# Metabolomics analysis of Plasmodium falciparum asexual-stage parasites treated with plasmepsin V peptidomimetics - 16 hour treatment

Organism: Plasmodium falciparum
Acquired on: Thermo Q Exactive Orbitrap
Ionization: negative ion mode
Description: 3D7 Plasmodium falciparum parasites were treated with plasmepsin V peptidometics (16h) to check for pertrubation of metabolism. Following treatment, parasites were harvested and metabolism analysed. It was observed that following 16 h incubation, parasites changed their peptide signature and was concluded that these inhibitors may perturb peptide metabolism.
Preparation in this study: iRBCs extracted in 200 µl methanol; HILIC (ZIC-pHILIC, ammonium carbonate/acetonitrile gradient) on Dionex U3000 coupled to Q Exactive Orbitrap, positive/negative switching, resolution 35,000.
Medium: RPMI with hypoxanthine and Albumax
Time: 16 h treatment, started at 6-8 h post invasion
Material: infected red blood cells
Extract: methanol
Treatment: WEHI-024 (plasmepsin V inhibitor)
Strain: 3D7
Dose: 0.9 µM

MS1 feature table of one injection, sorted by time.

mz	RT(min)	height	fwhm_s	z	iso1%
719.431	0.08	4.1e4	10	-	-
739.433	0.11	4.5e4	9	-	-
100.997	0.16	5.3e4	5	-	-
188.968	0.16	5.1e4	5	-	-
100.972	0.16	5.0e4	4	-	-
758.770	0.17	7.6e4	8	-	-
1056.653	0.19	7.4e4	12	-	-
683.818	0.22	5.8e4	5	-	-
906.736	0.22	5.3e4	5	-	-
100.979	0.22	4.6e4	22	-	-
684.109	0.22	4.5e4	8	-	-
704.109	0.22	4.4e4	6	-	-
898.211	0.24	5.4e4	14	-	-
580.816	0.24	4.9e4	25	-	-
803.072	0.25	4.9e4	11	-	-
504.860	0.25	4.3e4	7	-	-
845.230	0.29	7.6e4	36	2	71
928.722	0.29	5.2e4	6	-	-
236.105	0.30	4.5e4	6	-	-
641.825	0.32	7.2e4	6	-	-
853.756	0.32	4.9e4	9	-	-
1085.307	0.32	4.3e4	8	-	-
661.451	0.34	6.1e4	7	-	-
939.705	0.34	5.8e4	6	-	-
754.753	0.35	5.2e4	5	-	-
723.458	0.35	4.9e4	7	-	-
489.303	0.35	4.9e4	7	-	-
277.145	0.37	7.3e4	22	-	-
789.784	0.37	5.5e4	20	-	-
767.747	0.37	5.2e4	6	-	-
569.266	0.37	5.0e4	9	-	-
652.817	0.38	5.8e4	6	-	-
811.763	0.40	6.1e4	19	-	-
100.975	0.40	5.5e4	5	-	-
758.780	0.42	9.9e4	10	-	-
648.119	0.42	6.4e4	8	-	-
754.420	0.42	5.3e4	15	-	-
100.992	0.42	4.1e4	9	-	-
652.791	0.45	6.9e4	14	-	-
188.967	0.45	6.2e4	15	-	-
988.745	0.45	4.6e4	13	-	-
1071.978	0.48	5.3e4	19	-	-
524.869	0.48	5.0e4	4	-	-
809.792	0.48	5.0e4	7	-	-
820.782	0.48	4.8e4	8	-	-
893.775	0.48	4.7e4	19	-	-
898.211	0.51	5.8e4	7	-	-
124.972	0.51	5.4e4	8	-	-
825.061	0.51	5.2e4	8	-	-
303.909	0.53	9.5e4	53	-	-
711.434	0.53	4.8e4	15	-	-
932.695	0.55	4.8e4	24	-	-
702.793	0.58	6.9e4	8	-	-
420.876	0.58	4.4e4	6	-	-
736.799	0.60	8.5e4	27	-	-
661.452	0.61	7.5e4	17	-	-
100.979	0.61	5.1e4	10	-	-
792.745	0.61	4.5e4	17	-	-
928.719	0.63	5.9e4	17	-	-
1049.984	0.63	5.4e4	8	-	-
560.817	0.64	7.0e4	10	-	-
716.790	0.66	1.0e5	41	-	-
919.699	0.66	6.8e4	11	-	-
961.693	0.66	5.0e4	17	-	-
739.433	0.66	4.6e4	17	-	-
829.423	0.66	4.5e4	12	-	-
800.774	0.68	9.3e4	14	-	-
817.400	0.68	8.3e4	10	-	-
723.461	0.68	5.3e4	8	-	-
178.095	0.69	4.6e4	4	-	-
758.779	0.71	9.0e4	14	-	-
710.120	0.72	7.5e4	10	-	-
100.997	0.74	5.8e4	5	-	-
188.907	0.74	5.2e4	27	-	-
228.969	0.74	4.9e4	11	-	-
747.789	0.76	1.0e5	8	-	-
652.815	0.76	6.6e4	5	-	-
789.780	0.76	5.1e4	7	-	-
909.711	0.76	4.8e4	20	-	-
719.431	0.76	4.2e4	17	-	-
864.735	0.77	9.8e4	17	-	-
489.304	0.77	6.0e4	12	-	-
906.735	0.77	5.1e4	8	-	-
979.347	0.81	7.8e4	8	-	-
732.429	0.81	5.3e4	23	-	-
798.799	0.81	4.7e4	8	-	-
325.904	0.82	6.2e4	6	-	-
803.071	0.82	5.4e4	8	-	-
193.123	0.82	4.9e4	6	-	-
666.782	0.84	8.2e4	10	-	-
931.194	0.84	8.0e4	18	-	-
719.097	0.84	5.5e4	17	-	-
752.771	0.84	4.3e4	18	-	-
809.792	0.85	5.5e4	9	-	-
842.764	0.85	5.3e4	8	-	-
1037.156	0.87	5.0e4	15	-	-
683.820	0.87	4.8e4	8	-	-
1078.647	0.89	4.6e4	9	-	-
739.762	0.90	6.9e4	8	-	-
1089.637	0.90	6.7e4	12	-	-
853.757	0.90	6.3e4	13	-	-
188.954	0.90	4.1e4	11	-	-
614.802	0.92	7.4e4	15	-	-
792.746	0.92	7.0e4	10	-	-
711.436	0.92	5.0e4	8	-	-
860.386	0.92	4.6e4	16	-	-
661.451	0.94	4.8e4	5	-	-
774.755	0.95	6.1e4	10	-	-
188.972	0.95	4.8e4	14	-	-
557.294	0.97	7.6e4	11	-	-
727.781	0.97	7.4e4	4	-	-
524.868	0.97	4.7e4	8	-	-
1107.300	0.97	4.6e4	9	-	-
790.283	0.97	4.4e4	12	-	-
838.395	0.98	4.6e4	14	-	-
228.969	0.98	4.4e4	6	-	-
898.209	1.00	6.7e4	10	-	-
103.413	1.00	4.8e4	110	-	-
939.703	1.02	6.1e4	15	-	-
312.011	1.02	5.0e4	9	-	-
1085.308	1.02	4.7e4	12	-	-
860.049	1.03	1.1e5	34	-	-
682.126	1.03	5.6e4	7	-	-
984.175	1.03	5.2e4	16	-	-
732.432	1.03	4.2e4	9	3	129
580.815	1.05	7.8e4	16	-	-
932.696	1.05	4.7e4	19	-	-
557.842	1.06	8.7e4	22	-	-
1056.653	1.06	7.0e4	12	-	-
129.056	1.06	4.7e4	6	-	-
91.022	1.06	4.5e4	6	-	-
100.998	1.08	6.0e4	8	-	-
122.958	1.08	5.3e4	6	-	-
100.979	1.10	6.2e4	8	-	-
1107.296	1.11	7.0e4	4	-	-
228.908	1.11	6.4e4	21	-	-
238.109	1.11	4.3e4	12	-	-
736.799	1.13	7.7e4	17	-	-
730.787	1.13	5.6e4	19	-	-
630.835	1.13	5.5e4	5	-	-
188.962	1.13	5.1e4	11	-	-
666.781	1.15	7.0e4	6	-	-
972.685	1.15	6.3e4	9	-	-
906.735	1.15	5.7e4	12	-	-
719.097	1.18	7.2e4	22	-	-
724.776	1.19	6.8e4	8	-	-
188.925	1.19	6.0e4	16	-	-
831.769	1.19	4.7e4	13	-	-
1015.676	1.21	5.7e4	22	-	-
702.793	1.21	5.5e4	10	-	-
825.228	1.23	9.1e4	6	-	-
188.911	1.23	6.3e4	18	-	-
898.211	1.24	6.5e4	8	2	87
951.692	1.24	4.6e4	12	-	-
845.730	1.24	4.4e4	13	-	-
1001.335	1.26	7.7e4	10	-	-
754.419	1.26	6.6e4	32	-	-
878.211	1.26	6.4e4	11	-	-
1089.638	1.27	9.1e4	23	-	-
652.813	1.27	5.9e4	12	-	-
917.728	1.27	4.3e4	15	-	-
767.416	1.29	1.7e5	15	-	-
100.997	1.29	6.9e4	6	-	-
1049.985	1.29	6.1e4	21	-	-
122.952	1.29	5.7e4	12	-	-
122.981	1.29	4.6e4	8	-	-
800.774	1.31	8.2e4	7	-	-
767.749	1.31	6.4e4	3	-	-
227.166	1.31	6.3e4	4	-	-
842.764	1.31	5.3e4	6	-	-
207.150	1.31	4.4e4	27	-	-
895.371	1.32	1.0e5	31	-	-
633.298	1.32	9.0e4	8	-	-
772.749	1.32	6.5e4	6	-	-
747.789	1.34	1.2e5	6	-	-
966.013	1.34	7.6e4	23	-	-
560.817	1.34	7.1e4	7	-	-
1037.659	1.34	5.9e4	24	-	-
919.702	1.34	5.2e4	14	-	-
754.754	1.34	4.5e4	25	-	-
864.730	1.37	1.0e5	25	-	-
579.276	1.37	4.6e4	10	-	-
100.979	1.39	6.3e4	9	-	-
122.957	1.39	5.4e4	10	-	-
732.765	1.39	5.2e4	6	-	-
1160.636	1.39	4.6e4	15	-	-
878.711	1.39	4.1e4	17	-	-
488.310	1.40	4.2e4	16	-	-
873.381	1.42	1.1e5	24	-	-
171.139	1.42	8.5e4	9	-	-
284.268	1.42	7.7e4	11	-	-
188.925	1.42	6.3e4	14	-	-
188.968	1.42	4.6e4	5	-	-
228.970	1.42	4.3e4	6	-	-
845.229	1.44	6.8e4	14	-	-
227.202	1.44	6.2e4	11	-	-
992.690	1.44	4.5e4	17	-	-
390.379	1.44	4.4e4	14	-	-
122.958	1.45	5.9e4	17	-	-
842.766	1.45	4.9e4	7	-	-
1071.977	1.47	6.4e4	6	-	-
769.773	1.48	8.4e4	22	-	-
236.105	1.48	6.6e4	7	-	-
504.860	1.48	5.6e4	6	-	-
633.799	1.48	4.8e4	10	-	-
738.113	1.50	7.0e4	5	-	-
895.708	1.50	5.5e4	7	-	-
204.913	1.50	4.4e4	9	-	-
536.314	1.52	4.6e4	7	-	-
774.751	1.52	4.2e4	7	-	-
979.344	1.53	7.1e4	18	-	-
928.721	1.53	5.7e4	14	-	-
1050.320	1.53	5.3e4	7	-	-
171.066	1.53	4.1e4	11	-	-
100.979	1.55	6.2e4	16	-	-
906.738	1.55	4.6e4	10	-	-
143.071	1.55	4.6e4	5	-	-
188.917	1.55	4.4e4	15	-	-
932.693	1.55	4.4e4	7	-	-
855.729	1.56	9.2e4	16	-	-
686.780	1.56	8.4e4	8	-	-
811.763	1.58	9.7e4	17	-	-
1120.634	1.58	8.8e4	12	-	-
188.954	1.58	6.7e4	15	-	-
486.855	1.58	4.2e4	12	-	-
822.758	1.60	9.1e4	5	-	-
939.705	1.60	6.2e4	9	-	-
1037.156	1.60	6.1e4	16	-	-
1116.642	1.60	5.7e4	7	-	-
739.432	1.60	5.4e4	14	-	-
875.740	1.60	4.5e4	16	-	-
972.685	1.61	5.5e4	11	-	-
683.772	1.61	5.1e4	13	-	-
961.692	1.61	4.6e4	11	-	-
1107.297	1.61	4.6e4	10	-	-
126.905	1.63	4.8e4	14	-	-
853.755	1.65	9.3e4	6	-	-
420.878	1.65	8.0e4	12	-	-
898.208	1.65	7.2e4	9	-	-
100.993	1.65	6.3e4	16	-	-
122.977	1.65	5.8e4	9	-	-
694.808	1.66	1.2e5	12	-	-
1015.676	1.66	4.7e4	8	-	-
614.802	1.68	6.7e4	12	-	-
682.127	1.68	5.0e4	11	-	-
717.446	1.69	5.2e4	7	-	-
536.314	1.69	4.9e4	7	-	-
1142.618	1.71	1.1e5	36	-	-
878.714	1.71	6.6e4	5	-	-
730.785	1.71	6.4e4	17	-	-
732.428	1.71	4.9e4	7	-	-
661.451	1.73	7.0e4	36	-	-
508.837	1.73	6.1e4	7	-	-
984.174	1.73	5.7e4	12	-	-
1037.656	1.73	4.8e4	16	-	-
188.972	1.74	6.2e4	9	-	-
820.780	1.74	5.2e4	12	-	-
725.809	1.74	4.3e4	18	-	-
547.827	1.76	4.7e4	38	-	-
495.842	1.77	1.2e5	12	-	-
746.754	1.77	1.0e5	5	-	-
297.153	1.77	5.7e4	8	-	-
792.747	1.77	5.2e4	10	-	-
105.936	1.77	4.7e4	16	-	-
188.925	1.79	6.5e4	9	-	-
789.782	1.79	6.2e4	11	-	-
122.984	1.79	5.4e4	11	-	-
100.998	1.79	5.4e4	7	-	-
683.818	1.79	5.1e4	7	-	-
1001.334	1.81	8.9e4	13	-	-
666.783	1.81	7.7e4	7	-	-
599.834	1.81	7.3e4	7	-	-
188.911	1.81	6.8e4	12	-	-
932.693	1.81	4.2e4	11	-	-
739.262	1.82	1.1e5	7	-	-
738.113	1.82	7.1e4	10	-	-
845.730	1.82	6.2e4	11	-	-
919.698	1.82	6.1e4	12	-	-
235.170	1.82	6.1e4	14	-	-
630.835	1.82	6.0e4	15	-	-
783.464	1.82	5.0e4	24	-	-
1001.672	1.82	4.7e4	11	-	-
1089.636	1.86	8.0e4	10	-	-
1049.987	1.86	7.0e4	22	-	-
1071.978	1.86	6.6e4	12	-	-
966.013	1.86	6.0e4	8	-	-
273.925	1.87	5.6e4	10	-	-
144.111	1.87	5.2e4	5	-	-
1056.655	1.89	7.5e4	8	-	-
1107.297	1.89	4.8e4	9	-	-
381.203	1.90	8.5e4	24	-	-
100.973	1.90	5.9e4	3	-	-
122.952	1.90	5.7e4	14	-	-
1085.310	1.90	4.9e4	6	-	-
648.118	1.92	7.8e4	7	-	-
878.210	1.92	7.5e4	4	-	-
290.029	1.92	5.4e4	8	-	-
122.958	1.92	5.3e4	15	-	-
1248.580	1.92	4.3e4	10	-	-
102.990	1.95	9.5e4	19	-	-
682.126	1.95	5.8e4	8	-	-
747.791	1.97	9.7e4	4	-	-
188.954	1.97	6.5e4	14	-	-
717.446	1.97	5.1e4	11	-	-
928.721	1.97	4.4e4	11	-	-
944.024	1.98	8.2e4	30	-	-
727.780	1.98	8.0e4	13	-	-
188.967	1.98	7.1e4	10	-	-
130.087	1.98	5.6e4	12	-	-
228.969	1.98	4.6e4	11	-	-
672.826	1.98	4.4e4	9	-	-
984.179	2.00	7.2e4	5	-	-
100.979	2.00	6.7e4	25	-	-
831.772	2.00	5.7e4	5	-	-
803.071	2.00	4.8e4	8	-	-
792.246	2.02	9.2e4	9	-	-
666.782	2.02	8.6e4	7	-	-
992.689	2.02	7.0e4	10	-	-
312.011	2.02	5.5e4	15	-	-
860.383	2.02	4.7e4	19	-	-
758.777	2.03	1.2e5	19	-	-
1037.658	2.03	6.0e4	10	-	-
768.084	2.03	5.5e4	7	-	-
536.314	2.03	4.2e4	27	-	-
188.925	2.05	7.9e4	30	-	-
652.818	2.05	7.6e4	17	-	-
838.394	2.05	5.3e4	7	-	-
228.908	2.06	7.3e4	15	-	-
816.086	2.06	6.8e4	6	-	-
931.192	2.06	6.4e4	7	-	-
710.120	2.06	6.2e4	12	-	-
614.802	2.08	7.2e4	9	-	-
655.291	2.08	6.5e4	12	-	-
817.403	2.08	5.7e4	9	-	-
1015.676	2.08	5.4e4	8	-	-
707.771	2.11	1.5e5	16	-	-
895.370	2.11	1.2e5	16	-	-
864.731	2.11	9.0e4	23	-	-
966.014	2.11	7.1e4	23	-	-
760.096	2.11	6.6e4	13	-	-
122.979	2.11	5.5e4	7	-	-
663.807	2.13	1.1e5	18	-	-
188.957	2.13	1.0e5	141	-	-
560.317	2.13	9.6e4	11	-	-
853.756	2.13	7.4e4	5	-	-
188.911	2.14	7.5e4	11	-	-
792.745	2.14	6.8e4	4	-	-
789.784	2.14	6.5e4	13	-	-
648.120	2.16	6.8e4	11	-	-
100.978	2.16	6.1e4	11	-	-
221.155	2.16	5.2e4	13	-	-
126.905	2.16	4.4e4	4	-	-
125.900	2.18	7.3e4	20	-	-
122.977	2.18	6.2e4	20	-	-
188.917	2.19	5.2e4	6	-	-
193.123	2.19	4.7e4	25	-	-
769.771	2.21	8.7e4	8	-	-
825.061	2.21	7.0e4	17	-	-
845.728	2.21	6.2e4	8	-	-
219.175	2.21	4.4e4	7	-	-
860.050	2.23	1.4e5	12	-	-
873.383	2.23	1.2e5	18	-	-
773.438	2.23	4.6e4	9	-	-
705.800	2.24	1.0e5	13	-	-
193.051	2.24	6.5e4	5	-	-
860.716	2.24	4.3e4	9	-	-
1089.638	2.26	9.9e4	7	-	-
724.774	2.26	6.7e4	6	-	-
972.685	2.26	6.5e4	5	-	-
1049.986	2.26	6.5e4	13	-	-
188.954	2.26	6.3e4	13	-	-
579.275	2.26	4.7e4	41	-	-
602.308	2.26	4.3e4	12	-	-
747.790	2.27	9.9e4	16	-	-
719.765	2.27	8.6e4	33	-	-
100.993	2.27	5.6e4	9	-	-
939.703	2.27	5.2e4	21	-	-
852.720	2.27	5.0e4	5	-	-
188.908	2.29	6.3e4	5	-	-
250.037	2.31	5.9e4	6	-	-
872.074	2.31	5.4e4	10	-	-
754.419	2.31	5.2e4	19	-	-
683.821	2.32	7.1e4	8	-	-
379.890	2.32	5.2e4	11	-	-
730.784	2.32	4.6e4	5	-	-
495.293	2.34	1.0e5	25	-	-
739.763	2.34	6.7e4	9	-	-
772.748	2.34	6.2e4	12	-	-
697.108	2.34	4.8e4	11	-	-
732.095	2.35	2.0e5	11	-	-
898.210	2.35	6.4e4	3	-	-
984.176	2.39	6.4e4	24	-	-
560.817	2.39	6.1e4	10	-	-
524.869	2.39	5.1e4	8	-	-
489.303	2.39	4.9e4	11	-	-
711.436	2.39	4.7e4	10	-	-
966.679	2.39	4.4e4	8	-	-
212.075	2.40	5.6e4	9	-	-
547.827	2.40	5.2e4	10	-	-
488.309	2.40	4.7e4	13	-	-
